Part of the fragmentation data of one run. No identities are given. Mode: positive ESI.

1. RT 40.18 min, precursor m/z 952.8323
'80.987','8';'83.109','15';'153.010','8'
'277.964','12';'343.236','7';'349.788','9'
'351.305','11';'355.043','20';'429.862','7'
'441.723','7';'551.298','15';'575.716','13'
'599.704','10';'602.659','10';'642.401','7'
'651.506','7';'693.795','10';'723.796','11'
'738.981','7';'782.563','7';'809.550','10'
'952.838','100'

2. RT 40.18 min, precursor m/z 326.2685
'56.938','32';'58.954','59';'68.945','7'
'70.988','15';'85.080','9';'88.034','20'
'89.036','15';'95.061','11';'97.042','5'
'102.102','7';'110.967','6';'117.132','15'
'121.099','25';'135.059','6';'142.022','5'
'165.111','9';'175.162','7';'183.051','16'
'241.973','100';'253.215','10';'283.813','7'
'309.240','7'

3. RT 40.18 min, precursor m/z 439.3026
'56.895','14';'58.068','2';'89.068','3'
'95.069','2';'97.031','4';'109.056','3'
'113.076','3';'123.037','3';'127.148','3'
'225.234','3';'279.138','2';'307.220','3'
'327.097','90';'345.167','2';'379.206','10'
'383.167','100';'383.895','3';'421.029','2'
'421.475','3'

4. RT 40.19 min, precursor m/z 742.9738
'184.127','100';'383.761','20';'410.995','8'
'411.722','26';'426.759','13';'440.905','12'
'453.993','24';'467.781','13';'469.386','11'
'495.967','35';'510.764','49';'524.954','9'
'537.852','82';'542.695','12';'543.062','9'
'577.802','21';'619.115','8';'619.420','8'
'619.760','44';'620.096','57';'636.994','11'
'700.862','9'

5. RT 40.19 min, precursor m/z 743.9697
'74.012','3';'184.085','23';'286.211','100'
'286.723','3';'402.891','6';'412.779','4'
'414.734','12';'456.964','5';'471.899','4'
'498.933','13';'513.304','4';'513.752','11'
'514.080','5';'519.912','4';'528.023','6'
'540.848','15';'541.207','13';'580.657','6'
'622.071','3';'622.827','14';'623.267','10'
'703.845','5'

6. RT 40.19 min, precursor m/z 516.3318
'56.995','11';'74.084','6';'85.086','17'
'88.096','8';'109.029','11';'119.093','100'
'127.061','7';'133.056','12';'135.067','13'
'155.175','10';'167.853','9';'202.006','6'
'327.263','15';'355.286','64';'372.146','6'
'415.247','15';'454.714','8';'456.273','7'
'458.974','13';'460.239','12';'498.363','11'
'499.212','15'

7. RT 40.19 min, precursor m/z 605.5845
'81.049','11';'84.030','6';'108.932','9'
'250.049','7';'266.228','9';'299.322','65'
'300.286','36';'311.245','7';'346.279','47'
'346.796','20';'347.307','65';'356.695','6'
'404.150','6';'455.918','7';'467.400','13'
'480.541','7';'497.676','6';'514.895','6'
'540.896','6';'542.873','10';'571.592','100'
'588.556','19'

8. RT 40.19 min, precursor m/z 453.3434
'71.035','2';'97.028','3';'123.136','3'
'133.089','2';'179.089','2';'209.105','8'
'210.067','14';'226.217','7';'295.047','2'
'308.149','2';'326.300','3';'327.141','2'
'335.221','4';'336.066','2';'336.408','3'
'343.203','2';'375.156','2';'399.235','3'
'417.205','2';'435.282','34';'436.021','4'
'453.350','100'

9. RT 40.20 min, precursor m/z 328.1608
'84.993','6';'90.101','6';'91.046','14'
'95.026','7';'98.967','20';'102.016','5'
'109.142','6';'127.060','5';'153.012','8'
'153.853','8';'221.119','80';'225.067','35'
'227.194','5';'228.982','7';'229.960','6'
'233.735','5';'234.169','8';'239.007','100'
'251.869','11';'268.130','12';'283.047','5'
'293.117','5'

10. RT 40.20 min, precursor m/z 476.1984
'85.032','9';'88.095','21';'142.125','100'
'149.073','12';'150.909','9';'167.028','12'
'167.947','8';'202.052','16';'220.987','11'
'222.088','9';'224.011','10';'226.004','11'
'227.049','15';'228.027','8';'241.066','9'
'241.967','9';'297.194','8';'298.140','14'
'299.084','9';'300.813','13';'302.034','8'
'372.169','14'

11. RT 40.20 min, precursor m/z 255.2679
'55.008','19';'56.976','100';'69.064','78'
'71.064','34';'83.063','47';'85.042','31'
'95.048','36';'97.055','30';'107.027','26'
'111.026','30';'114.124','31';'121.052','22'
'135.115','22';'141.993','40';'146.917','20'
'149.083','35';'171.056','22';'173.090','20'
'195.008','42';'199.088','81';'213.166','33'
'237.160','39'

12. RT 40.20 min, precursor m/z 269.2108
'54.898','26';'56.978','3';'68.950','3'
'81.078','5';'83.100','4';'95.085','2'
'99.081','100'

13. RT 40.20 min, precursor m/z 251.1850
'56.925','61';'58.973','100';'60.046','31'
'95.088','11';'99.063','17';'101.102','40'
'140.071','14';'149.012','29';'149.977','21'
'151.041','11';'162.996','14';'173.007','12'
'176.005','13';'190.939','9';'191.900','12'
'196.016','40';'206.209','15';'220.151','9'
'224.093','43';'234.093','81';'234.920','24'
'235.250','84'

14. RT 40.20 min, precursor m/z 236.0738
'56.018','12';'56.949','41';'58.000','13'
'58.960','7';'74.024','4';'77.065','12'
'85.933','4';'94.975','48';'104.081','13'
'105.039','9';'113.126','5';'121.143','4'
'133.008','6';'140.956','55';'151.891','4'
'158.911','5';'171.143','6';'178.129','4'
'179.087','11';'180.110','42';'218.097','5'
'219.023','100'

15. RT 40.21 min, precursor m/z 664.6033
'215.093','6';'367.380','12';'401.771','5'
'414.108','6';'414.725','15';'439.057','5'
'439.365','4';'440.159','11';'456.755','17'
'471.798','13';'495.337','43';'496.311','97'
'498.786','20';'513.816','25';'527.975','6'
'540.899','28';'541.298','4';'551.341','26'
'552.417','100';'607.304','4';'608.437','60'
'622.966','21'

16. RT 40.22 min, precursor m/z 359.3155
'57.002','2';'71.050','3';'80.948','5'
'91.084','2';'99.053','100';'99.962','39'
'123.108','2';'177.079','3';'225.105','2'
'226.072','9';'269.130','2';'270.110','20'
'341.187','5'

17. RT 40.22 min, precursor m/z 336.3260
'57.021','63';'68.995','50';'81.031','100'
'83.041','87';'85.051','66';'89.025','46'
'95.054','96';'96.983','34';'109.052','72'
'121.139','40';'123.013','61';'132.933','64'
'134.845','51';'149.006','85';'207.187','44'
'209.077','41';'222.976','34';'235.105','36'
'236.280','38';'293.794','36';'301.130','70'
'319.274','78'

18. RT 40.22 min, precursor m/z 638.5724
'83.070','12';'96.978','12';'235.164','7'
'265.098','14';'337.194','9';'338.977','14'
'339.377','100';'341.334','12';'358.967','7'
'402.190','9';'402.836','11';'458.856','10'
'470.350','8';'499.000','8';'500.850','12'
'514.740','14';'525.296','10';'526.237','7'
'541.163','10';'582.266','24';'603.378','24'
'603.680','33'

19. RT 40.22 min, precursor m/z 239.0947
'56.964','47';'58.938','15';'73.018','44'
'83.089','15';'90.056','22';'91.062','29'
'92.021','39';'95.077','39';'105.035','20'
'111.027','22';'133.936','16';'135.046','19'
'142.018','33';'157.894','25';'179.112','16'
'180.006','21';'183.986','46';'194.870','18'
'198.083','17';'212.126','27';'222.063','100'
'225.017','21'

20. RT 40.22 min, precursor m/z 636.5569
'264.149','70';'337.111','63';'339.250','75'
'356.862','40';'358.877','28';'371.823','37'
'384.725','26';'400.995','26';'412.913','42'
'428.749','57';'442.525','28';'443.794','48'
'456.783','28';'469.859','40';'470.845','83'
'484.746','50';'485.764','32';'499.859','26'
'511.844','42';'512.887','26';'555.020','27'
'601.543','100'

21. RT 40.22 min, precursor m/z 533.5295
'70.938','13';'72.935','25';'80.994','22'
'82.987','12';'94.916','18';'109.078','16'
'135.008','21';'139.180','14';'149.041','45'
'151.080','16';'166.923','17';'177.065','12'
'221.099','68';'225.108','29';'235.210','11'
'237.191','22';'239.088','100';'298.835','28'
'299.211','17';'485.090','11';'486.677','12'
'491.959','12'

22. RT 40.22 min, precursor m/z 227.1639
'54.940','100';'56.985','4';'69.005','3'
'73.018','19';'83.054','47';'95.108','3'
'100.136','6';'107.115','2';'120.998','2'
'185.088','2';'208.956','3'

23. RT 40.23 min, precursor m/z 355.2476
'57.008','32';'71.044','6';'73.023','72'
'85.119','5';'91.100','64';'95.084','5'
'121.093','5';'122.981','5';'127.100','4'
'147.039','5';'148.980','8';'161.035','6'
'165.038','8';'175.109','6';'193.183','4'
'221.174','9';'231.233','6';'249.151','25'
'267.125','18';'268.915','24';'277.252','13'
'285.068','100'

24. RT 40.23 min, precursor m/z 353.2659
'54.909','28';'56.951','66';'58.979','30'
'69.009','51';'70.910','37';'83.054','42'
'84.982','39';'97.030','26';'99.002','100'
'100.095','28';'109.020','36';'111.018','27'
'123.156','30';'137.149','19';'175.062','24'
'199.163','21';'211.979','21';'233.090','33'
'275.132','22';'293.062','44';'307.317','19'
'335.250','69'

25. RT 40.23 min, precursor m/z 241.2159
'54.901','50';'56.934','100';'69.097','58'
'71.027','33';'83.103','63';'91.068','21'
'95.021','50';'97.004','39';'99.014','23'
'100.106','27';'104.992','62';'107.072','34'
'109.069','32';'121.079','29';'123.115','20'
'125.016','25';'135.137','26';'149.047','24'
'153.137','24';'159.058','20';'185.076','57'
'223.085','82'

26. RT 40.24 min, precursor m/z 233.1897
'56.898','100';'58.935','35';'66.991','19'
'68.939','29';'81.116','22';'95.046','42'
'105.060','17';'107.065','18';'119.122','20'
'121.133','42';'133.033','21';'134.897','25'
'144.924','23';'162.983','27';'173.116','18'
'176.963','47';'178.038','28';'187.107','37'
'191.191','39';'205.161','23';'215.038','35'
'217.106','24'

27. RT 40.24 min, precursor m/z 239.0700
'54.947','7';'57.022','42';'68.951','10'
'73.032','27';'81.072','14';'85.031','7'
'89.022','31';'91.074','50';'95.026','15'
'97.037','12';'105.080','31';'109.028','15'
'119.036','8';'120.985','7';'123.070','18'
'133.104','11';'149.019','11';'161.084','12'
'163.014','11';'165.004','10';'193.096','11'
'221.047','100'

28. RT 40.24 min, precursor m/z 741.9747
'103.940','14';'147.004','13';'184.027','100'
'184.980','15';'409.821','23';'426.747','14'
'451.808','20';'467.340','53';'480.762','17'
'481.454','14';'493.982','26';'495.692','18'
'508.410','15';'508.804','40';'523.430','18'
'523.800','14';'535.877','31';'551.606','20'
'617.853','29';'618.232','23';'620.590','14'
'722.889','13'

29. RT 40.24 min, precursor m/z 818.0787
'184.053','100';'184.980','22';'284.989','6'
'355.018','6';'384.380','8';'384.948','10'
'441.937','6';'443.156','7';'461.947','9'
'474.996','7';'484.819','5';'496.653','5'
'509.750','6';'510.795','15';'525.802','6'
'526.541','5';'527.046','14';'552.949','16'
'584.825','6';'585.274','7';'715.350','9'
'758.214','6'

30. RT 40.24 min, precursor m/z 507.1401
'71.102','6';'104.085','14';'123.046','100'
'123.992','23';'184.134','10';'219.100','5'
'244.157','6';'324.119','7';'353.699','44'
'354.276','5';'356.835','8';'367.754','8'
'381.912','56';'382.740','9';'395.941','19'
'411.954','13';'412.397','6';'416.928','7'
'423.954','10';'462.221','5';'465.982','6'
'481.716','6'

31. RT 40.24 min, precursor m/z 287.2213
'54.987','36';'56.955','39';'62.891','20'
'69.027','93';'81.078','19';'94.983','26'
'98.978','99';'104.997','21';'111.110','100'
'119.002','19';'120.979','20';'123.073','34'
'125.032','42';'135.109','27';'143.159','19'
'161.021','33';'171.099','25';'187.098','20'
'209.051','22';'227.128','19';'269.159','70'
'271.138','26'

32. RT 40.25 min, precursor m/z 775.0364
'183.972','6';'314.348','55';'315.361','100'
'356.006','5';'384.008','8';'398.746','6'
'399.947','6';'424.792','9';'425.770','27'
'440.672','6';'467.739','13';'483.042','5'
'483.885','6';'510.048','42';'513.808','25'
'541.936','12';'552.279','6';'577.863','15'
'578.215','7';'590.982','16';'605.105','13'
'715.043','27'

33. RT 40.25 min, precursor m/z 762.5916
'184.017','100';'185.066','27';'186.092','12'

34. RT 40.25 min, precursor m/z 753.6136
'86.099','4';'125.048','2';'184.094','100'
'185.091','26';'186.117','10';'570.676','6'

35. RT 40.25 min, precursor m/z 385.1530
'73.032','12';'74.055','11';'90.995','15'
'149.043','25';'150.960','17';'166.947','20'
'169.023','16';'221.204','20';'221.917','10'
'223.108','30';'224.833','40';'225.147','22'
'225.994','22';'227.043','100';'229.006','15'
'239.024','35';'241.161','48';'245.982','12'
'297.088','10';'298.094','11';'301.119','24'
'358.745','65'

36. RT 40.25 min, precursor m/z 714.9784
'355.751','49';'382.861','20';'383.792','88'
'397.773','10';'398.722','43';'399.669','14'
'424.698','10';'425.834','79';'440.802','35'
'467.816','53';'471.850','14';'482.806','43'
'494.932','18';'510.028','100';'513.911','41'
'520.981','16';'535.884','21';'541.896','40'
'577.963','72';'578.400','12';'590.928','24'
'604.886','62'

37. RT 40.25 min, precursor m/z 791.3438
'81.083','2';'86.085','4';'184.045','100'
'247.230','2';'315.338','52';'493.330','4'
'493.802','2';'495.336','5';'507.750','2'
'519.237','4';'519.694','3';'521.474','4'
'526.261','3';'547.569','7';'549.393','3'
'564.016','4';'575.363','2';'577.473','3'
'603.460','3';'609.507','3';'733.572','4'
'775.361','13'

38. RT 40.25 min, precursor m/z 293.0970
'56.934','10';'59.020','7';'71.057','4'
'83.073','4';'93.059','4';'95.068','4'
'101.037','60';'106.991','5';'111.099','6'
'123.088','100';'149.066','23';'152.824','4'
'181.005','4';'191.122','4';'193.116','5'
'195.020','4';'196.992','13';'233.051','7'
'237.159','9';'251.178','5';'257.162','4'
'275.081','3'

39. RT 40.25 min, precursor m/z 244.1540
'54.924','100';'56.967','3';'73.050','32'
'97.034','4';'112.037','10';'113.897','3'
'129.922','5';'132.058','3';'155.008','2'
'155.881','2';'157.903','4';'159.922','25'
'169.978','3';'173.902','2';'180.098','3'
'181.075','2';'186.056','3';'188.118','12'
'213.933','3';'215.948','16';'225.941','2'
'234.008','3'

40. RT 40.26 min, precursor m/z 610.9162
'91.032','9';'193.976','7';'220.961','8'
'222.058','12';'284.980','16';'299.178','12'
'300.148','13';'355.020','45';'356.094','100'
'356.786','7';'379.051','8';'384.681','12'
'415.207','9';'416.070','12';'426.885','17'
'468.690','11';'469.071','7';'510.857','24'
'511.215','9';'514.669','20';'542.751','8'
'575.860','7'

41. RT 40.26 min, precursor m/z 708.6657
'69.051','46';'80.994','37';'94.996','79'
'106.911','34';'109.022','31';'121.046','46'
'123.138','51';'163.189','53';'184.027','58'
'184.915','100';'201.105','57';'284.038','29'
'327.171','36';'417.103','33';'470.868','47'
'542.969','25';'607.406','62';'623.003','27'
'649.428','24';'668.381','24';'690.480','22'
'690.857','32'

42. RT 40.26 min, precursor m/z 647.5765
'66.904','28';'69.020','42';'80.948','39'
'97.042','47';'105.003','25';'109.102','100'
'120.990','47';'123.070','48';'135.048','28'
'228.019','27';'245.237','23';'264.217','45'
'265.161','30';'365.231','35';'429.276','23'
'481.340','27';'486.048','24';'495.658','31'
'535.293','33';'535.645','65';'591.464','61'
'629.697','23'

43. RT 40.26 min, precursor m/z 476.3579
'72.994','11';'91.000','10';'117.117','7'
'149.028','48';'167.065','37';'202.141','3'
'221.028','76';'225.033','85';'227.055','12'
'238.140','4';'239.016','100';'281.013','14'
'284.772','2';'285.120','6';'295.079','76'
'299.015','90';'312.977','6';'339.290','2'
'354.994','11';'369.081','72';'381.291','23'
'387.131','3'

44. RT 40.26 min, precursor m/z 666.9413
'135.055','14';'369.384','82';'387.355','12'
'414.662','12';'416.772','45';'430.789','18'
'431.482','10';'431.886','14';'459.065','12'
'473.523','12';'473.939','19';'498.769','10'
'500.780','26';'514.800','23';'515.896','75'
'529.958','25';'540.906','10';'542.967','100'
'582.920','27';'607.415','12';'624.703','28'
'625.090','36'

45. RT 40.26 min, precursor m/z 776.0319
'315.377','12';'356.789','28';'384.797','45'
'399.804','19';'400.693','11';'426.808','55'
'441.749','31';'468.884','64';'483.877','35'
'510.957','100';'514.808','48';'515.825','14'
'526.924','20';'542.909','58';'551.879','10'
'552.928','21';'564.847','16';'578.916','55'
'591.952','26';'606.058','47';'610.855','11'
'716.054','72'

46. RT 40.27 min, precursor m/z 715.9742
'356.833','30';'384.791','88';'398.788','10'
'399.705','36';'400.769','28';'425.769','10'
'426.775','92';'441.828','41';'442.754','12'
'468.922','56';'483.880','42';'510.989','100'
'514.929','55';'521.814','14';'526.810','11'
'536.869','16';'542.896','36';'564.110','12'
'564.865','26';'578.964','84';'591.983','34'
'605.992','59'

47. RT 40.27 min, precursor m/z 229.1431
'42.939','7';'55.008','30';'66.960','9'
'69.007','27';'70.940','6';'72.945','8'
'81.048','6';'83.040','14';'85.098','7'
'88.040','18';'95.100','18';'97.056','6'
'100.077','100';'101.053','7';'105.040','9'
'108.046','24';'109.093','9';'113.963','16'
'114.983','15';'151.012','20';'159.019','13'
'183.069','6'

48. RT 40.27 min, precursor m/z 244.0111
'54.962','78';'57.038','5';'68.920','3'
'73.053','26';'81.046','3';'83.003','100'
'94.955','3';'109.058','2';'112.095','6'
'114.150','5';'121.092','4';'129.977','4'
'131.948','2';'141.085','2';'141.915','2'
'158.133','3';'159.943','17';'162.072','4'
'188.057','4';'197.957','4';'201.854','2'
'216.061','10'

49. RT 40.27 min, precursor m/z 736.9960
'400.769','24';'426.869','43';'437.460','22'
'440.457','16';'441.042','21';'441.689','29'
'468.709','30';'469.019','28';'482.904','18'
'483.896','30';'510.890','42';'525.822','32'
'537.818','15';'538.788','14';'542.845','17'
'553.002','52';'557.856','15';'585.039','33'
'616.790','16';'619.974','35';'655.389','16'
'658.923','100'

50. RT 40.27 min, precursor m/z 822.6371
'81.001','9';'83.116','8';'95.074','13'
'97.058','8';'109.126','9';'111.131','8'
'121.129','9';'123.113','7';'184.081','100'
'521.470','22';'522.391','56';'522.910','11'
'523.470','67';'547.607','10';'548.538','19'
'549.508','38';'550.555','54';'551.538','58'
'576.618','24';'577.497','42';'605.504','11'
'605.844','9'

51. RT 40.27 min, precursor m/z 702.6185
'71.028','4';'83.064','4';'86.015','5'
'89.081','7';'95.017','6';'103.866','4'
'121.106','4';'161.978','4';'175.159','9'
'184.012','100';'185.081','18';'191.215','5'
'197.099','4';'203.166','7';'214.943','4'
'217.100','7';'226.954','6';'284.976','5'
'297.244','9';'299.255','5';'381.352','52'
'576.236','4'

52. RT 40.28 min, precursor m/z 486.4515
'88.084','100';'117.097','22';'135.142','25'
'142.990','22';'219.199','45';'270.117','26'
'284.287','41';'314.108','35';'358.374','32'
'358.723','76';'360.231','38';'365.865','48'
'373.168','57';'375.046','34';'386.697','28'
'397.453','29';'402.687','92';'405.095','28'
'410.369','22';'415.248','43';'426.281','37'
'433.420','31'

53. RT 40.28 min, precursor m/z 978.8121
'353.295','15';'357.326','12';'395.105','12'
'417.492','11';'453.307','16';'493.901','11'
'550.008','23';'571.800','19';'602.605','22'
'609.498','16';'621.544','12';'625.552','43'
'649.674','11';'694.495','14';'737.367','12'
'750.629','14';'789.386','11';'808.698','11'
'814.403','21';'829.743','10';'882.449','15'
'978.821','100'

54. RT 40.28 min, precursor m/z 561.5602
'67.068','44';'70.987','54';'80.984','74'
'83.065','95';'85.084','47';'95.039','47'
'97.100','100';'107.062','35';'109.119','54'
'111.090','59';'121.023','37';'123.075','59'
'125.002','28';'135.151','70';'149.124','60'
'153.073','39';'191.225','30';'219.147','64'
'283.089','28';'454.420','44';'483.361','41'
'543.506','35'

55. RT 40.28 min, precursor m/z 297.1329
'54.896','32';'56.939','27';'69.011','22'
'71.048','12';'72.996','21';'81.088','27'
'83.088','18';'84.993','8';'91.089','22'
'93.040','8';'95.076','11';'96.976','13'
'111.078','8';'121.064','15';'132.990','8'
'139.103','10';'225.035','37';'226.100','18'
'227.040','100';'228.913','13';'281.082','12'
'282.978','19'

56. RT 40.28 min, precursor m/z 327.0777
'57.030','8';'68.999','5';'71.073','5'
'73.031','8';'84.944','4';'90.056','4'
'91.026','4';'97.042','6';'98.904','24'
'111.132','3';'149.088','5';'154.020','5'
'190.003','4';'221.066','65';'225.102','40'
'226.941','4';'229.994','4';'233.833','4'
'234.213','4';'238.299','3';'239.132','100'
'251.163','4'

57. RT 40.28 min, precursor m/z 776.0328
'356.818','24';'384.853','23';'401.757','17'
'427.831','54';'442.993','19';'468.844','39'
'469.902','37';'484.717','18';'510.873','36'
'511.903','100';'514.911','21';'515.825','56'
'516.302','17';'537.947','18';'543.759','48'
'553.944','28';'564.971','17';'565.848','24'
'579.915','61';'592.963','25';'606.978','76'
'716.846','73'

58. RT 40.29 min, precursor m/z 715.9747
'357.670','36';'384.791','33';'385.690','25'
'399.746','16';'400.728','24';'426.714','32'
'427.778','74';'442.884','38';'469.008','26'
'469.882','87';'484.844','25';'510.846','14'
'511.914','100';'515.741','24';'516.102','15'
'523.017','17';'543.759','27';'544.200','15'
'565.877','29';'579.952','65';'592.946','26'
'606.965','49'

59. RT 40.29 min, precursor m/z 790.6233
'86.040','5';'87.118','3';'184.039','100'
'185.031','25';'186.008','11';'649.597','3'
'731.487','4';'790.620','13'

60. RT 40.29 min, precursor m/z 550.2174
'221.009','6';'222.148','4';'223.121','3'
'224.056','4';'224.938','3';'225.979','4'
'226.982','4';'238.897','4';'239.201','4'
'240.096','7';'241.043','6';'242.075','3'
'298.045','3';'300.048','3';'357.055','15'
'371.983','4';'383.771','7';'384.727','100'
'425.655','4';'426.809','68';'468.899','39'
'510.828','16'

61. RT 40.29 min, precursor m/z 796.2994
'86.051','7';'95.118','3';'184.034','100'
'185.164','4';'496.487','8';'497.538','5'
'521.671','2';'522.405','8';'523.557','12'
'524.427','7';'525.564','5';'549.857','2'
'550.500','5';'550.916','3';'551.511','14'
'578.428','2';'579.657','4';'613.556','4'

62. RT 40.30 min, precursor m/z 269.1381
'54.956','54';'55.946','18';'56.993','99'
'58.080','18';'69.068','16';'71.073','52'
'87.991','29';'95.021','31';'100.091','100'
'108.990','20';'111.036','16';'118.941','19'
'121.841','17';'143.004','27';'154.007','17'
'158.108','57';'177.983','17';'210.110','21'
'214.157','33';'228.014','23';'252.216','32'
'253.105','21'

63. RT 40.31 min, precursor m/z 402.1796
'72.938','17';'99.024','100';'99.974','29'
'148.995','26';'150.054','21';'167.070','25'
'168.002','20';'171.170','23';'185.115','15'
'221.079','31';'222.067','58';'225.078','91'
'226.027','83';'227.021','14';'227.967','11'
'239.039','57';'239.935','68';'295.112','22'
'296.106','95';'299.080','13';'300.049','52'
'314.125','34'

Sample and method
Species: Homo sapiens
Mass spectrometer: Orbitrap Eclipse
Method: MS/MS in quadrupole linear ion trap
Material: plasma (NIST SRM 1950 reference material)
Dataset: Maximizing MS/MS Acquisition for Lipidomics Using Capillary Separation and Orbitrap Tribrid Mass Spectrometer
